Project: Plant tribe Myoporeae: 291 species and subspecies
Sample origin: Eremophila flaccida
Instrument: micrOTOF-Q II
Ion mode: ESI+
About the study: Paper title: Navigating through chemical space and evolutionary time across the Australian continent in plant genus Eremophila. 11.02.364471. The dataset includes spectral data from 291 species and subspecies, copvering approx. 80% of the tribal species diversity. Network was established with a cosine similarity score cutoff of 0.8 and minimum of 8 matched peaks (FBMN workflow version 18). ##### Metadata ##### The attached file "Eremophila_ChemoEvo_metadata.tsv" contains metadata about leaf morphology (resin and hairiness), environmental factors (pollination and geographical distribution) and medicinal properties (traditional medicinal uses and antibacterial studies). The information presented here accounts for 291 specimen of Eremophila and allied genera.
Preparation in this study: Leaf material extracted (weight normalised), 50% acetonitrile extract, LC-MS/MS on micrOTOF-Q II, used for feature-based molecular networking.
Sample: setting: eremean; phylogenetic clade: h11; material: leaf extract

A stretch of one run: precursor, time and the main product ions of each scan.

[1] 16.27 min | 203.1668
Peak m/z | Abund %
:-: | :-:
67.0545 | 14
69.0696 | 15
79.0535 | 29
81.0697 | 58
91.0536 | 35
93.0695 | 44
95.0858 | 16
105.0699 | 100
107.0848 | 29
119.0852 | 70
121.1005 | 16
133.1000 | 15
145.1008 | 18
147.1158 | 26

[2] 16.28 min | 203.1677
Peak m/z | Abund %
:-: | :-:
67.0541 | 21
69.0686 | 17
79.0530 | 22
81.0695 | 54
91.0541 | 35
93.0700 | 41
95.0853 | 23
105.0701 | 100
107.0860 | 25
119.0856 | 80
121.1001 | 25
133.1013 | 16
145.1012 | 18
147.1156 | 29

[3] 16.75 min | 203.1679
Peak m/z | Abund %
:-: | :-:
67.0538 | 9
69.0690 | 16
77.0375 | 8
79.0535 | 23
81.0689 | 57
91.0535 | 19
93.0697 | 77
95.0844 | 20
105.0692 | 20
107.0846 | 25
109.0997 | 12
119.0863 | 9
121.1010 | 100
149.1320 | 11

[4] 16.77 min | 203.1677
Peak m/z | Abund %
:-: | :-:
69.0690 | 15
79.0535 | 30
81.0696 | 75
91.0530 | 32
93.0697 | 93
95.0851 | 24
105.0688 | 32
107.0857 | 27
109.1016 | 11
119.0861 | 18
121.1008 | 100
145.1021 | 9
147.1150 | 11
149.1309 | 13

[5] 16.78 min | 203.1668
Peak m/z | Abund %
:-: | :-:
67.0538 | 14
69.0684 | 13
79.0529 | 28
81.0695 | 63
91.0534 | 17
93.0694 | 73
95.0852 | 22
105.0686 | 25
107.0868 | 27
109.1027 | 8
119.0868 | 13
121.1011 | 100
145.1020 | 8
149.1306 | 11

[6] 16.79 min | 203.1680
Peak m/z | Abund %
:-: | :-:
67.0543 | 8
69.0699 | 8
77.0373 | 8
79.0533 | 25
81.0694 | 57
91.0543 | 23
93.0693 | 81
95.0866 | 23
105.0687 | 24
107.0847 | 22
109.0999 | 9
119.0858 | 17
121.1012 | 100
149.1329 | 10

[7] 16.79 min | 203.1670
Peak m/z | Abund %
:-: | :-:
67.0530 | 10
69.0694 | 10
79.0534 | 22
81.0697 | 53
91.0537 | 20
93.0698 | 74
95.0856 | 17
105.0693 | 22
107.0847 | 26
109.1014 | 12
119.0854 | 16
121.1012 | 100
147.1161 | 9
149.1315 | 12

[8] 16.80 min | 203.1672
Peak m/z | Abund %
:-: | :-:
69.0709 | 14
77.0379 | 10
79.0537 | 23
81.0699 | 57
91.0549 | 23
93.0703 | 81
95.0862 | 24
105.0712 | 29
107.0843 | 27
109.1028 | 10
119.0850 | 17
121.1015 | 100
135.1198 | 7
149.1324 | 11

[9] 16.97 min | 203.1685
Peak m/z | Abund %
:-: | :-:
67.0538 | 6
69.0689 | 12
77.0373 | 7
79.0533 | 22
81.0693 | 58
91.0535 | 18
93.0697 | 85
95.0847 | 21
105.0696 | 17
107.0852 | 21
109.1013 | 9
119.0853 | 6
121.1013 | 100
149.1329 | 8

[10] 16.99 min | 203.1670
Peak m/z | Abund %
:-: | :-:
67.0541 | 7
69.0692 | 10
77.0385 | 7
79.0540 | 20
81.0695 | 56
91.0538 | 16
93.0694 | 80
95.0853 | 21
105.0702 | 19
107.0843 | 25
109.1020 | 9
119.0843 | 11
121.1015 | 100
149.1316 | 11

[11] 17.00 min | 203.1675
Peak m/z | Abund %
:-: | :-:
67.0540 | 8
69.0691 | 9
77.0366 | 9
79.0547 | 19
81.0699 | 48
91.0545 | 19
93.0698 | 71
95.0853 | 19
105.0696 | 28
107.0854 | 18
109.1005 | 10
119.0852 | 13
121.1005 | 100
149.1328 | 8

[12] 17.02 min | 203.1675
Peak m/z | Abund %
:-: | :-:
67.0543 | 13
77.0384 | 9
79.0532 | 25
81.0697 | 57
91.0544 | 25
93.0698 | 68
95.0853 | 24
105.0696 | 43
107.0851 | 25
109.1015 | 13
119.0855 | 24
121.1003 | 100
133.1025 | 10
147.1167 | 15

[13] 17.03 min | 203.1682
Peak m/z | Abund %
:-: | :-:
67.0547 | 15
69.0705 | 14
79.0536 | 31
81.0695 | 73
91.0546 | 30
93.0698 | 90
95.0852 | 33
105.0696 | 42
107.0856 | 43
109.1007 | 18
119.0863 | 24
121.1012 | 100
133.0997 | 14
147.1156 | 16

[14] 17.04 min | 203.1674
Peak m/z | Abund %
:-: | :-:
67.0543 | 14
69.0694 | 13
79.0535 | 26
81.0695 | 61
91.0535 | 23
93.0696 | 97
95.0851 | 27
105.0700 | 34
107.0850 | 29
109.1007 | 15
119.0859 | 16
121.1012 | 100
147.1180 | 13
149.1306 | 10

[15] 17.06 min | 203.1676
Peak m/z | Abund %
:-: | :-:
67.0538 | 9
69.0700 | 18
79.0540 | 30
81.0692 | 64
91.0540 | 30
93.0696 | 95
95.0849 | 25
105.0696 | 40
107.0854 | 27
109.1010 | 15
119.0852 | 20
121.1013 | 100
147.1164 | 10
149.1311 | 9

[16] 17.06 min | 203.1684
Peak m/z | Abund %
:-: | :-:
67.0537 | 12
69.0684 | 13
77.0379 | 11
79.0545 | 23
81.0694 | 56
91.0543 | 21
93.0700 | 94
95.0849 | 29
105.0694 | 34
107.0854 | 30
109.0998 | 12
119.0847 | 16
121.1013 | 100
149.1317 | 11

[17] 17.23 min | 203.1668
Peak m/z | Abund %
:-: | :-:
67.0541 | 11
69.0690 | 18
77.0377 | 9
79.0541 | 25
81.0696 | 58
91.0538 | 22
93.0698 | 97
95.0846 | 30
105.0693 | 20
107.0850 | 40
109.1011 | 17
119.0848 | 9
121.1013 | 100
149.1322 | 20

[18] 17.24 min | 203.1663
Peak m/z | Abund %
:-: | :-:
67.0541 | 13
69.0688 | 16
77.0384 | 9
79.0537 | 27
81.0693 | 62
91.0534 | 23
93.0698 | 92
95.0853 | 27
105.0696 | 20
107.0856 | 49
109.1014 | 13
121.1014 | 100
123.1170 | 9
149.1336 | 21

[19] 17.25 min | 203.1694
Peak m/z | Abund %
:-: | :-:
67.0532 | 14
69.0687 | 22
79.0538 | 27
81.0695 | 58
91.0537 | 20
93.0694 | 100
95.0849 | 34
105.0692 | 22
107.0851 | 55
109.1000 | 17
121.1012 | 88
123.1184 | 10
135.1168 | 9
149.1329 | 28

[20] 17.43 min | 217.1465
Peak m/z | Abund %
:-: | :-:
69.0707 | 8
77.0395 | 5
79.0551 | 8
81.0709 | 7
91.0539 | 67
93.0686 | 7
97.0642 | 5
105.0689 | 100
106.0720 | 7
109.1088 | 5
119.0506 | 14
119.0851 | 8
133.0645 | 33
161.0823 | 5

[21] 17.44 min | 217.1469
Peak m/z | Abund %
:-: | :-:
65.0354 | 5
69.0680 | 4
79.0566 | 8
91.0541 | 68
92.0591 | 6
105.0703 | 100
106.0719 | 11
119.0523 | 30
133.0663 | 34
133.1069 | 6
133.1622 | 5
134.0675 | 8
135.0800 | 8
161.1872 | 5

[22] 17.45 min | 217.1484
Peak m/z | Abund %
:-: | :-:
79.0527 | 7
91.0542 | 65
92.0591 | 4
93.0694 | 4
103.0565 | 6
105.0703 | 100
106.0734 | 10
119.0478 | 23
131.0895 | 4
133.0626 | 35
145.1001 | 7
159.0760 | 4
159.1194 | 7

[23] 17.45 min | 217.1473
Peak m/z | Abund %
:-: | :-:
77.0375 | 6
79.0517 | 4
91.0546 | 76
92.0601 | 5
105.0700 | 100
106.0764 | 17
107.0905 | 5
119.0497 | 37
133.0639 | 47
134.0643 | 7
145.1009 | 7
162.0994 | 4

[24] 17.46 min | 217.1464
Peak m/z | Abund %
:-: | :-:
77.0386 | 5
79.0533 | 9
91.0543 | 79
103.0563 | 4
105.0691 | 100
106.0732 | 4
117.0671 | 4
119.0488 | 27
119.0911 | 6
133.0647 | 43
133.1244 | 4
134.0751 | 7
145.1027 | 7
175.1335 | 5

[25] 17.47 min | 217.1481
Peak m/z | Abund %
:-: | :-:
69.0682 | 6
77.0368 | 8
79.0540 | 7
81.0670 | 7
91.0546 | 68
105.0703 | 100
106.0702 | 8
107.0855 | 8
119.0498 | 35
119.0877 | 13
121.0663 | 6
133.0648 | 39
135.0811 | 12
161.1146 | 7

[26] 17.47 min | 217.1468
Peak m/z | Abund %
:-: | :-:
79.0544 | 8
81.0690 | 7
91.0536 | 62
92.0551 | 9
105.0701 | 100
106.0752 | 7
117.0680 | 6
119.0493 | 26
119.0848 | 7
120.0618 | 5
121.0648 | 5
133.0636 | 42
134.0682 | 8
145.1088 | 7

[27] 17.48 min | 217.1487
Peak m/z | Abund %
:-: | :-:
77.0388 | 4
79.0539 | 7
81.0695 | 6
91.0551 | 46
105.0699 | 100
106.0756 | 6
119.0484 | 20
119.0897 | 5
121.0624 | 5
133.0646 | 40
145.0989 | 4
147.1162 | 5
159.0871 | 3
161.0985 | 5

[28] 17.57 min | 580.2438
Peak m/z | Abund %
:-: | :-:
99.0472 | 6
127.0894 | 5
201.1674 | 5
257.1378 | 7
271.1291 | 7
342.0953 | 6
355.2935 | 5
464.2047 | 6
502.2195 | 10
502.2643 | 8
545.3619 | 5
562.2529 | 31
563.2380 | 33
580.2523 | 100

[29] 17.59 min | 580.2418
Peak m/z | Abund %
:-: | :-:
93.0735 | 5
99.0454 | 11
233.1498 | 12
300.0987 | 5
328.0970 | 5
342.1028 | 5
374.2965 | 5
502.2108 | 7
503.2240 | 8
520.2632 | 5
562.2448 | 23
563.2476 | 16
564.2976 | 6
580.2501 | 100

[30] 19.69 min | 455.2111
Peak m/z | Abund %
:-: | :-:
121.0996 | 23
143.0845 | 19
157.1092 | 17
163.0621 | 14
165.0210 | 28
173.1651 | 16
175.1386 | 13
181.0485 | 13
199.1451 | 14
269.0804 | 100
270.0812 | 38
351.1552 | 20
391.3489 | 14
407.3368 | 14
